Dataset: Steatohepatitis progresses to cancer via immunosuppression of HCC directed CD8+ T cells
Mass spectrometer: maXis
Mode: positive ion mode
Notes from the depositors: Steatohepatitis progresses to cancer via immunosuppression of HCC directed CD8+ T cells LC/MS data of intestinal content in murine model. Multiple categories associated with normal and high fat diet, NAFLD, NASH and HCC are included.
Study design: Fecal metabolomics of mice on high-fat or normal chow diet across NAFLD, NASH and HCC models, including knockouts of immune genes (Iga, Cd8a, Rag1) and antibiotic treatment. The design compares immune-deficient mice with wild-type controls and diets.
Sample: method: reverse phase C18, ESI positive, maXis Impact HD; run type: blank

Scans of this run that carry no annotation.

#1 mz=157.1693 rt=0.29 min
m/z (Th) | RA %
98.9750 | 5.5
112.9847 | 5.3
124.9766 | 6.2
125.0043 | 5.0
131.0072 | 11.7
132.9529 | 12.7
133.9779 | 39.0
134.9779 | 4.5
140.0029 | 6.5
140.1232 | 5.3
140.1444 | 13.4
150.9673 | 6.5
152.9723 | 5.3
157.1683 | 100.0

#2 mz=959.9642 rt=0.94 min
m/z (Th) | RA %
323.2524 | 6.3
337.2073 | 7.4
423.1053 | 7.4
545.9415 | 5.7
549.0247 | 8.3
560.8653 | 12.6
647.2242 | 7.7
677.9854 | 8.0
680.5900 | 6.0
715.7421 | 7.4
778.7388 | 8.9
871.6318 | 7.4
958.0298 | 8.3
959.9655 | 100.0

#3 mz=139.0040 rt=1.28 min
m/z (Th) | RA %
98.9756 | 11.8
102.9693 | 11.3
111.9665 | 12.3
116.0018 | 9.4
116.9852 | 26.6
120.9962 | 28.1
139.0040 | 100.0

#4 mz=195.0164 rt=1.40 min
m/z (Th) | RA %
84.9464 | 21.7
84.9576 | 20.8
135.0087 | 20.0
135.0475 | 22.5
148.9784 | 18.3
152.9500 | 20.0
155.9736 | 26.7
166.9822 | 15.8
169.9469 | 25.8
171.9876 | 15.8
173.9842 | 100.0

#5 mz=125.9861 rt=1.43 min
m/z (Th) | RA %
84.9612 | 100.0
85.9616 | 9.1
102.9706 | 12.7
105.0364 | 9.4
120.9861 | 11.2

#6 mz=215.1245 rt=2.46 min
m/z (Th) | RA %
85.9646 | 13.1
110.9505 | 11.7
133.9536 | 6.8
140.9955 | 12.6
147.0395 | 25.2
149.9399 | 7.3
194.9481 | 11.7
201.0682 | 15.5
215.1238 | 100.0

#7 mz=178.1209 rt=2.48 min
m/z (Th) | RA %
104.0128 | 13.2
110.0333 | 12.3
119.0492 | 8.6
131.0007 | 8.6
132.0020 | 6.4
140.8320 | 5.9
149.0114 | 22.7
150.0146 | 5.5
159.0046 | 10.9
164.9170 | 11.8
178.1227 | 100.0

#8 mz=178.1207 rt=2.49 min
m/z (Th) | RA %
98.9802 | 19.7
119.0477 | 27.5
138.9625 | 10.5
149.0116 | 23.6
167.0301 | 18.3
168.1019 | 9.2
178.1237 | 100.0

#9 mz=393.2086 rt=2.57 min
m/z (Th) | RA %
118.0423 | 11.1
167.0141 | 8.8
176.9659 | 11.8
215.1927 | 12.2
222.9744 | 9.2
230.9309 | 9.9
237.9795 | 7.6
251.0724 | 9.9
329.1591 | 9.2
331.2147 | 14.1
346.9716 | 12.6
368.9040 | 8.0
387.2305 | 12.2
393.2081 | 100.0

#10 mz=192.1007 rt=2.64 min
m/z (Th) | RA %
89.0218 | 7.8
121.0872 | 11.5
144.9530 | 12.2
149.9440 | 8.1
150.0910 | 4.4
156.0627 | 7.1
159.0694 | 11.5
161.0475 | 11.2
167.9502 | 6.4
170.9747 | 7.4
181.9550 | 8.4
182.0383 | 9.1
186.9301 | 9.1
192.1009 | 100.0

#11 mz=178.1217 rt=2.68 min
m/z (Th) | RA %
74.9324 | 11.2
84.9625 | 8.7
119.0023 | 6.9
119.0496 | 34.6
130.9972 | 19.0
158.9986 | 8.1
162.9721 | 7.5
168.9308 | 9.7
178.1207 | 100.0

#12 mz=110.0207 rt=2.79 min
m/z (Th) | RA %
87.0053 | 38.4
90.9458 | 23.3
96.0096 | 57.0
99.0110 | 100.0
108.0185 | 72.1

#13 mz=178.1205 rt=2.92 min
m/z (Th) | RA %
119.0514 | 20.6
125.9463 | 11.6
132.0020 | 5.5
167.0220 | 33.5
178.1197 | 100.0

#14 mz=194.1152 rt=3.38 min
m/z (Th) | RA %
79.0540 | 7.3
84.0400 | 8.7
85.9653 | 8.0
120.0789 | 8.0
133.9283 | 5.9
135.0437 | 12.2
142.9546 | 8.0
152.9445 | 3.8
194.1152 | 100.0

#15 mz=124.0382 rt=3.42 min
m/z (Th) | RA %
120.5082 | 4.2
124.0385 | 100.0

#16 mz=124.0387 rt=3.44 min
m/z (Th) | RA %
78.0338 | 3.6
124.0399 | 100.0

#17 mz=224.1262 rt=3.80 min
m/z (Th) | RA %
102.9682 | 6.9
140.9581 | 7.7
156.0672 | 8.6
158.0634 | 8.3
161.9628 | 6.9
163.1446 | 9.1
182.9381 | 8.3
195.0159 | 7.4
195.0849 | 6.9
206.9723 | 8.3
217.9744 | 6.6
218.0720 | 7.1
224.1288 | 100.0

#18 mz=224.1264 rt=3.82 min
m/z (Th) | RA %
134.9887 | 6.7
149.0209 | 4.6
150.0905 | 7.3
152.9402 | 6.3
159.9730 | 14.5
176.9792 | 4.8
184.9815 | 6.9
185.0947 | 6.7
194.1216 | 6.9
198.0342 | 5.9
200.1304 | 4.4
209.1010 | 5.9
212.9885 | 4.8
224.1249 | 100.0

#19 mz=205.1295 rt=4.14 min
m/z (Th) | RA %
123.9728 | 15.0
137.0187 | 11.2
140.9940 | 8.0
149.0132 | 18.1
158.0079 | 7.0
159.0068 | 5.2
162.9988 | 11.2
178.1269 | 17.8
181.0268 | 5.6
195.0304 | 11.2
205.1283 | 100.0

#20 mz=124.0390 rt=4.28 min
m/z (Th) | RA %
123.0533 | 16.5
124.0382 | 100.0
124.0861 | 26.4

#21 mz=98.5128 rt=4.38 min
m/z (Th) | RA %
95.0301 | 13.5
96.0106 | 48.7
98.5136 | 100.0

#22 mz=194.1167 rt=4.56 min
m/z (Th) | RA %
116.0067 | 10.4
135.0440 | 60.8
138.0453 | 13.1
147.0297 | 14.4
148.0185 | 5.4
171.0089 | 9.5
174.9904 | 6.3
177.0170 | 9.0
177.0747 | 10.4
194.1144 | 100.0

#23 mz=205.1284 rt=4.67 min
m/z (Th) | RA %
132.9747 | 4.0
145.0662 | 5.9
148.9538 | 6.7
149.0168 | 13.4
157.0475 | 6.7
161.0454 | 11.8
162.9754 | 8.1
165.0539 | 8.6
177.9999 | 5.4
178.1115 | 4.6
203.1302 | 8.6
205.1300 | 100.0

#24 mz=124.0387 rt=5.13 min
m/z (Th) | RA %
96.0433 | 3.8
99.0207 | 4.8
102.9694 | 2.5
121.0339 | 4.3
124.0376 | 100.0

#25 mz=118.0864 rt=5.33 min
m/z (Th) | RA %
116.9957 | 7.0
117.0736 | 7.7
118.0644 | 4.0
118.0862 | 100.0

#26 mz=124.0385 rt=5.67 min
m/z (Th) | RA %
113.9638 | 5.0
124.0397 | 100.0

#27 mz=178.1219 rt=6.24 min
m/z (Th) | RA %
116.0036 | 6.9
124.0720 | 6.0
131.0005 | 13.3
153.9396 | 10.9
155.0051 | 12.1
155.0300 | 18.5
167.0131 | 4.4
178.1200 | 100.0

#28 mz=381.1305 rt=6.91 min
m/z (Th) | RA %
195.9580 | 7.9
221.9016 | 11.0
225.0488 | 7.6
230.9345 | 11.9
243.9101 | 9.4
265.0568 | 6.1
311.1884 | 7.0
329.7380 | 8.2
331.1479 | 6.1
347.0816 | 9.1
357.1953 | 7.9
361.0886 | 6.4
379.2567 | 10.1
381.1296 | 100.0

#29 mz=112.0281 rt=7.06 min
m/z (Th) | RA %
82.9875 | 25.7
88.0247 | 83.2
93.0218 | 31.0
101.0141 | 22.1
107.0218 | 9.7
110.0177 | 33.6
112.0266 | 100.0

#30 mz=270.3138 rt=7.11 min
m/z (Th) | RA %
112.9899 | 3.3
131.0018 | 7.8
149.0128 | 23.7
177.0185 | 5.6
186.9826 | 4.7
196.9809 | 7.5
204.1447 | 7.2
208.0430 | 5.3
211.0316 | 7.5
223.0449 | 4.5
227.0302 | 7.5
249.0207 | 5.3
255.1132 | 7.5
270.3151 | 100.0

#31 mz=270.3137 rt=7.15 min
m/z (Th) | RA %
136.0087 | 11.4
156.0738 | 14.2
158.0083 | 10.2
158.1896 | 9.4
176.9712 | 12.6
178.0197 | 7.5
191.0186 | 10.6
195.0348 | 12.2
226.7587 | 8.3
228.1585 | 9.4
229.1445 | 8.7
243.0821 | 15.7
249.1425 | 11.8
270.3145 | 100.0

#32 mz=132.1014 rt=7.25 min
m/z (Th) | RA %
84.0183 | 7.5
86.0983 | 100.0
90.9041 | 3.2
109.0312 | 10.1
112.0271 | 6.7
113.9640 | 5.5
132.0998 | 100.0

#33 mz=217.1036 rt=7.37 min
m/z (Th) | RA %
80.0608 | 8.7
83.0857 | 9.7
98.9736 | 8.0
112.9669 | 11.4
149.0117 | 7.0
151.9389 | 12.4
177.0152 | 7.7
194.9798 | 7.4
197.1174 | 31.1
203.0133 | 10.0
207.1055 | 9.7
207.1326 | 8.0
215.0076 | 7.4
217.1024 | 100.0

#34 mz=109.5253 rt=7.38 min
m/z (Th) | RA %
80.9400 | 13.1
87.0050 | 100.0
88.8639 | 12.4
96.0100 | 85.4
96.1337 | 17.5
99.9471 | 13.9
105.0158 | 28.5
106.0158 | 19.0
108.0192 | 20.4

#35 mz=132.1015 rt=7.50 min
m/z (Th) | RA %
86.0970 | 60.3
96.9977 | 4.9
113.9600 | 3.8
121.0337 | 6.2
132.0999 | 100.0

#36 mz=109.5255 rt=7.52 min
m/z (Th) | RA %
82.0128 | 31.6
86.0074 | 39.5
87.0064 | 54.0
95.0165 | 44.7
95.0320 | 100.0
96.0114 | 48.7
104.0371 | 43.4
108.0212 | 48.7

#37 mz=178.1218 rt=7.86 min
m/z (Th) | RA %
97.9874 | 7.0
101.0973 | 8.7
119.0492 | 9.9
126.9708 | 5.8
130.9988 | 6.7
135.9082 | 4.4
149.0118 | 13.7
153.0988 | 5.8
155.0012 | 7.8
171.9480 | 7.3
174.0544 | 7.6
178.1202 | 100.0

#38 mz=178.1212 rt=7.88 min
m/z (Th) | RA %
93.0605 | 7.4
135.0956 | 6.7
141.0051 | 7.1
149.0114 | 15.7
161.0716 | 10.4
178.1192 | 100.0

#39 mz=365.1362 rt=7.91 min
m/z (Th) | RA %
131.0021 | 4.2
215.1135 | 5.4
288.9904 | 4.2
301.9818 | 4.2
302.8641 | 5.2
310.1834 | 5.4
319.2230 | 5.9
326.1054 | 4.2
326.2072 | 6.4
339.2220 | 5.5
340.2212 | 7.2
357.2426 | 6.9
363.2338 | 6.2
365.1358 | 100.0

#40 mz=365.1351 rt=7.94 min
m/z (Th) | RA %
140.9949 | 4.4
163.1499 | 4.6
210.9437 | 4.7
243.1245 | 4.4
274.3327 | 5.6
281.1474 | 4.4
317.1839 | 4.9
321.2082 | 4.6
326.8773 | 5.1
338.2160 | 5.6
339.2104 | 4.6
339.2390 | 6.4
343.1171 | 4.9
365.1349 | 100.0

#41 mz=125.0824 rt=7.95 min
m/z (Th) | RA %
83.0620 | 40.4
84.9648 | 61.5
100.1126 | 63.4
116.9326 | 26.9
125.0797 | 100.0

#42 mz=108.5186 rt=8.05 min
m/z (Th) | RA %
87.0069 | 11.3
97.5137 | 40.1
98.5134 | 100.0
104.5144 | 9.9
106.5409 | 9.9

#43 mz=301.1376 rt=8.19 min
m/z (Th) | RA %
149.0109 | 10.2
174.9942 | 8.2
177.0190 | 8.6
249.0127 | 13.5
265.2452 | 9.0
279.0217 | 9.0
282.0923 | 10.7
286.9354 | 10.2
291.9536 | 7.8
299.2038 | 11.5
299.3454 | 8.2
301.1395 | 100.0

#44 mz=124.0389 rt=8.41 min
m/z (Th) | RA %
84.0450 | 5.3
111.0007 | 2.0
121.0228 | 4.1
124.0377 | 100.0

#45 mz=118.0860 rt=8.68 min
m/z (Th) | RA %
116.9709 | 3.3
117.0776 | 3.9
118.0863 | 100.0

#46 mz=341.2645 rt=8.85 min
m/z (Th) | RA %
121.1015 | 5.8
130.9980 | 3.9
131.0592 | 4.7
142.0197 | 5.6
203.0003 | 3.7
205.0056 | 4.4
219.0816 | 5.9
220.0229 | 3.7
235.1676 | 5.2
250.9536 | 4.2
287.9668 | 5.6
325.6924 | 4.4
339.2191 | 15.9
341.2649 | 100.0

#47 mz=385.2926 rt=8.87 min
m/z (Th) | RA %
135.0454 | 5.2
272.9623 | 7.7
304.1194 | 8.5
313.2061 | 6.5
322.7570 | 5.8
328.8626 | 5.2
345.2022 | 5.2
348.8510 | 7.3
350.8826 | 5.4
357.1616 | 5.4
365.1909 | 6.7
383.2231 | 12.5
383.3267 | 4.8
385.2888 | 100.0

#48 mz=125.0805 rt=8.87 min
m/z (Th) | RA %
84.9594 | 60.0
104.0149 | 35.5
114.0681 | 23.3
116.9706 | 53.3
125.0839 | 100.0

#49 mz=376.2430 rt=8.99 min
m/z (Th) | RA %
82.9459 | 8.0
149.0216 | 11.0
189.0003 | 7.6
196.1312 | 10.6
222.9146 | 11.7
248.1707 | 7.6
258.9793 | 7.6
264.1335 | 9.9
268.9756 | 10.2
316.2267 | 18.2
322.0491 | 7.6
337.0620 | 8.0
355.7778 | 13.6
376.2394 | 100.0

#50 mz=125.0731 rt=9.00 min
m/z (Th) | RA %
84.0793 | 30.2
102.9726 | 19.8
111.0298 | 29.2
117.0016 | 24.0
125.0757 | 100.0

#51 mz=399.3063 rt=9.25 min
m/z (Th) | RA %
161.0277 | 5.8
178.9707 | 5.6
199.9900 | 8.8
206.0013 | 4.9
244.9949 | 4.7
312.2896 | 5.1
314.2085 | 5.3
320.8970 | 5.3
321.2081 | 5.6
332.9475 | 6.6
337.1973 | 4.9
339.2150 | 6.2
356.9742 | 5.8
399.3065 | 100.0

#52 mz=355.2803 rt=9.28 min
m/z (Th) | RA %
79.0532 | 11.4
101.0398 | 10.9
158.9715 | 21.9
212.0915 | 14.4
253.9778 | 10.9
265.2560 | 11.4
288.9123 | 12.4
291.1182 | 14.4
295.9980 | 15.4
317.3896 | 19.9
331.2902 | 10.9
335.1887 | 9.9
339.7932 | 18.4
355.2779 | 100.0

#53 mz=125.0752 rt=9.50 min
m/z (Th) | RA %
84.9581 | 25.5
85.9598 | 14.7
95.0239 | 21.6
109.0682 | 39.2
115.9626 | 14.7
125.0791 | 100.0

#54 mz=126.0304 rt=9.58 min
m/z (Th) | RA %
83.0598 | 51.7
84.9618 | 100.0
108.0443 | 68.9

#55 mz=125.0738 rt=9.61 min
m/z (Th) | RA %
82.9469 | 18.3
83.0587 | 12.0
107.0248 | 18.9
117.9717 | 8.6
125.0723 | 100.0

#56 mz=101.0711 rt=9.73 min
m/z (Th) | RA %
97.0291 | 13.7
101.0709 | 100.0

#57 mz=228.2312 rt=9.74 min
m/z (Th) | RA %
83.0868 | 6.2
98.9751 | 5.4
103.0062 | 7.5
135.0870 | 7.5
163.9401 | 10.9
186.9493 | 5.4
205.0077 | 9.3
210.2199 | 7.0
225.0407 | 4.4
228.2284 | 100.0

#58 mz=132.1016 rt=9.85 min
m/z (Th) | RA %
86.0974 | 100.0
97.0147 | 3.0
111.0176 | 2.9
132.0997 | 58.8

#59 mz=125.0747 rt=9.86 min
m/z (Th) | RA %
84.9640 | 100.0
102.9715 | 53.6
108.0375 | 43.9
115.9679 | 51.2
116.9745 | 41.4

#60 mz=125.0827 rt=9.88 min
m/z (Th) | RA %
84.9570 | 88.0
116.9733 | 100.0

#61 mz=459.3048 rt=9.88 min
m/z (Th) | RA %
168.0560 | 7.0
179.1126 | 10.5
182.0797 | 9.3
200.8717 | 8.3
205.0129 | 7.0
209.0124 | 8.0
235.1288 | 8.6
325.2536 | 8.0
357.2332 | 7.0
365.8925 | 7.0
367.2209 | 8.9
457.3217 | 43.8
457.3542 | 67.7
459.3028 | 100.0

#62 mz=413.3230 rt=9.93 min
m/z (Th) | RA %
79.0570 | 7.1
201.9923 | 7.1
211.0841 | 6.8
314.9733 | 7.9
320.8518 | 7.3
321.2128 | 6.2
331.2139 | 8.8
339.2130 | 14.4
341.2488 | 7.3
371.7707 | 6.8
372.8650 | 9.9
399.1122 | 9.0
400.9371 | 6.8
413.3235 | 100.0

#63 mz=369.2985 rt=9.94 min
m/z (Th) | RA %
147.0845 | 4.3
198.9524 | 5.3
235.9980 | 6.2
240.1595 | 5.5
266.9255 | 5.5
306.9404 | 6.0
320.9108 | 5.7
323.2348 | 5.7
324.3294 | 6.9
338.9635 | 10.3
367.1666 | 4.5
367.2063 | 4.5
367.3165 | 4.5
369.2951 | 100.0

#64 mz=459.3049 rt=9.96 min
m/z (Th) | RA %
231.0789 | 3.7
262.9293 | 3.5
270.9804 | 3.7
275.1196 | 3.8
320.9615 | 4.6
331.2187 | 4.6
352.3740 | 3.6
395.3429 | 3.5
402.7903 | 3.8
423.2515 | 3.5
435.7449 | 4.2
457.0926 | 4.0
457.3441 | 24.7
459.3070 | 100.0

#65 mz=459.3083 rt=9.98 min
m/z (Th) | RA %
136.9310 | 7.2
163.9673 | 6.7
180.9556 | 6.2
209.0379 | 6.7
248.0262 | 6.2
313.8195 | 6.9
350.2273 | 7.4
357.2234 | 8.1
382.1278 | 7.2
416.1318 | 6.0
423.2502 | 6.7
457.2759 | 6.4
457.3478 | 79.2
459.3072 | 100.0

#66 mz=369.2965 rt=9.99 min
m/z (Th) | RA %
107.9661 | 11.0
184.8922 | 12.6
216.1729 | 10.6
227.8886 | 9.4
274.1314 | 10.2
303.8610 | 13.8
309.9318 | 12.6
312.1483 | 13.0
328.3443 | 9.4
340.1441 | 9.8
351.2752 | 9.8
360.2789 | 12.6
367.1888 | 10.2
369.2927 | 100.0

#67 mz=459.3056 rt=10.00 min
m/z (Th) | RA %
113.1331 | 8.4
148.9153 | 7.0
173.1309 | 7.6
175.0360 | 11.6
268.9758 | 8.1
297.1278 | 9.3
337.2009 | 14.8
339.2245 | 10.2
411.2388 | 7.3
413.2728 | 7.6
434.9194 | 10.5
454.9147 | 7.6
457.3459 | 36.3
459.3044 | 100.0

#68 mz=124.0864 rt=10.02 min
m/z (Th) | RA %
97.0742 | 3.8
116.9647 | 2.2
124.0848 | 100.0

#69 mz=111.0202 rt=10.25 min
m/z (Th) | RA %
77.8901 | 25.7
78.9994 | 17.5
87.0041 | 49.7
88.0048 | 29.5
96.0064 | 19.7
97.0102 | 100.0
98.0058 | 35.5
100.0138 | 15.3
101.1202 | 21.9
106.0155 | 85.8
107.0137 | 7.6
109.0171 | 29.0
111.0179 | 20.2

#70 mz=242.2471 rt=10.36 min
m/z (Th) | RA %
83.0858 | 14.1
90.9745 | 7.2
98.9865 | 7.9
132.9744 | 12.0
186.9950 | 6.9
207.1816 | 12.0
242.2434 | 100.0

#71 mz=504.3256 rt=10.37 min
m/z (Th) | RA %
180.1387 | 77.5
191.0991 | 57.1
208.1375 | 77.5
303.1626 | 79.6
377.2593 | 65.3
380.1350 | 69.4
425.8237 | 71.4
444.3065 | 91.8
445.3263 | 61.2
484.2138 | 63.2
486.1939 | 73.5
502.2549 | 75.5
502.3071 | 100.0
502.3435 | 79.6

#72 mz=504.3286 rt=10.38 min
m/z (Th) | RA %
163.1160 | 11.2
163.1492 | 10.1
190.1242 | 10.1
250.1142 | 10.8
297.1359 | 10.1
305.1672 | 10.1
329.1704 | 10.8
361.2635 | 15.7
374.2039 | 12.2
444.3169 | 17.5
468.7373 | 12.6
501.3401 | 14.3
502.3138 | 20.6
504.3294 | 100.0

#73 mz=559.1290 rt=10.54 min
m/z (Th) | RA %
93.0712 | 4.3
118.9625 | 5.5
175.1389 | 6.3
208.8929 | 4.3
224.0625 | 10.9
283.0588 | 4.8
357.0745 | 10.4
373.0972 | 19.5
375.0925 | 6.6
379.2903 | 4.5
430.9639 | 6.1
513.1283 | 4.8
556.9512 | 4.6
559.1352 | 100.0

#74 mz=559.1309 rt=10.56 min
m/z (Th) | RA %
192.0037 | 6.3
223.0711 | 9.2
225.0410 | 9.0
226.0368 | 6.5
227.0206 | 6.9
291.1020 | 5.4
298.0783 | 10.6
301.2296 | 6.9
333.8438 | 5.8
371.1129 | 8.1
374.0912 | 11.3
460.7292 | 6.9
556.4443 | 7.9
559.1279 | 100.0

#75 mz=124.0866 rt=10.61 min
m/z (Th) | RA %
122.0507 | 3.4
124.0866 | 100.0

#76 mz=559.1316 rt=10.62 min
m/z (Th) | RA %
149.1209 | 10.3
223.9393 | 7.2
233.2051 | 7.8
248.9883 | 8.1
267.9969 | 8.6
287.0157 | 11.9
306.0251 | 9.2
356.0892 | 11.1
357.0585 | 12.2
376.0973 | 8.9
464.3544 | 8.9
490.7792 | 8.1
557.3583 | 8.1
559.1326 | 100.0

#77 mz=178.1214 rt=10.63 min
m/z (Th) | RA %
75.9520 | 13.5
119.0483 | 34.1
135.9090 | 9.9
137.9293 | 12.1
153.9443 | 7.3
155.0713 | 9.5
178.1202 | 100.0

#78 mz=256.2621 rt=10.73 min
m/z (Th) | RA %
80.9473 | 100.0
84.0796 | 75.7
99.9697 | 66.7
140.8975 | 69.7
159.9683 | 48.5
198.1302 | 51.5
218.8967 | 66.7
226.9786 | 66.7
236.1487 | 63.6
238.2517 | 42.4
248.0050 | 96.9

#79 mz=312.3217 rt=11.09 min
m/z (Th) | RA %
88.0784 | 6.0
150.1333 | 7.9
162.0960 | 4.0
175.0291 | 11.9
222.8631 | 4.3
241.1917 | 6.2
247.2369 | 5.7
254.8233 | 5.0
264.0149 | 4.3
265.2466 | 6.0
266.9699 | 5.5
271.9134 | 6.0
287.9143 | 7.4
312.3253 | 100.0

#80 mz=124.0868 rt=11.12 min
m/z (Th) | RA %
83.0623 | 1.8
124.0872 | 100.0

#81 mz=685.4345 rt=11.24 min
m/z (Th) | RA %
148.0438 | 4.6
158.9814 | 5.1
187.1489 | 6.1
317.2059 | 4.4
323.1811 | 4.6
331.7222 | 4.4
357.0862 | 5.4
447.7065 | 6.1
487.4189 | 4.6
528.8697 | 5.1
640.4181 | 4.6
646.9913 | 5.6
683.0120 | 7.1
685.4380 | 100.0

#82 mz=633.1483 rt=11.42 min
m/z (Th) | RA %
209.0275 | 4.2
223.0643 | 7.7
267.9968 | 4.4
285.0005 | 6.8
299.0698 | 5.8
301.0549 | 4.8
357.0638 | 4.6
371.0962 | 13.1
372.0928 | 9.6
373.0947 | 20.0
374.0967 | 8.3
447.1215 | 9.7
448.1143 | 5.2
633.1512 | 100.0

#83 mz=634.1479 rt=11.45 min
m/z (Th) | RA %
140.0627 | 8.1
225.0414 | 11.2
299.0852 | 11.5
301.0624 | 19.3
356.0689 | 10.4
359.0544 | 10.7
373.1005 | 10.1
375.0966 | 21.0
445.1229 | 10.4
465.2344 | 9.2
544.4786 | 9.5
631.4564 | 12.4
632.4129 | 24.2
634.1542 | 100.0

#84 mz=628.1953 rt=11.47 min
m/z (Th) | RA %
223.0620 | 84.6
224.0652 | 20.9
266.9959 | 17.7
281.0533 | 22.6
285.0101 | 48.0
297.0735 | 22.3
299.0617 | 43.7
355.0680 | 74.9
359.0280 | 19.7
371.0993 | 100.0
372.1010 | 38.9
373.0978 | 40.6
445.1240 | 22.9
446.1282 | 24.3

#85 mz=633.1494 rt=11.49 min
m/z (Th) | RA %
133.8381 | 4.5
224.0611 | 5.8
287.0088 | 7.1
297.0750 | 4.6
299.0605 | 6.7
300.0626 | 4.6
301.0601 | 6.3
355.0763 | 7.6
358.0662 | 4.7
360.0206 | 5.3
372.1008 | 7.2
373.0988 | 10.9
447.1208 | 5.1
633.1516 | 100.0

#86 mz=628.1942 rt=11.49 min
m/z (Th) | RA %
223.0605 | 75.9
225.0404 | 73.4
266.9982 | 27.7
299.0582 | 34.2
300.0589 | 39.2
355.0702 | 100.0
356.0665 | 23.7
359.0284 | 18.0
371.0985 | 86.7
372.1038 | 58.3
373.1058 | 26.3
445.1126 | 52.9
463.3052 | 18.7
591.4797 | 18.3

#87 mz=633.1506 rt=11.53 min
m/z (Th) | RA %
225.0416 | 21.0
289.1956 | 10.0
295.1565 | 12.8
299.0567 | 12.2
301.0545 | 9.1
302.0436 | 9.4
355.0688 | 9.4
357.0678 | 10.9
371.1039 | 25.8
372.1001 | 16.4
373.0948 | 22.2
603.6297 | 10.3
631.0072 | 9.1
633.1428 | 100.0

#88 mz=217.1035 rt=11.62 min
m/z (Th) | RA %
80.9485 | 21.8
82.9489 | 5.2
90.9774 | 6.9
117.9574 | 11.1
118.0395 | 9.0
133.9325 | 11.4
135.9276 | 8.3
151.9398 | 21.4
153.9337 | 4.5
176.0881 | 8.6
176.9496 | 8.3
192.9700 | 10.0
217.1018 | 100.0

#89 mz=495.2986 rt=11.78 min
m/z (Th) | RA %
137.0109 | 69.7
164.8978 | 69.7
184.8959 | 84.8
202.8515 | 60.6
246.9458 | 72.7
276.8022 | 100.0
284.8219 | 97.0
333.1736 | 72.7
353.2653 | 66.7
358.7472 | 66.7
404.7421 | 69.7
450.6650 | 84.8
474.7551 | 75.8
492.5423 | 63.6

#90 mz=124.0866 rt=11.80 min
m/z (Th) | RA %
83.0601 | 1.4
124.0864 | 100.0

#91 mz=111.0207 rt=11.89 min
m/z (Th) | RA %
74.9364 | 8.8
88.0084 | 71.0
89.0014 | 44.7
92.9047 | 20.1
97.0104 | 100.0
98.0078 | 14.5
100.0123 | 44.7
106.0136 | 39.0
109.0181 | 52.2
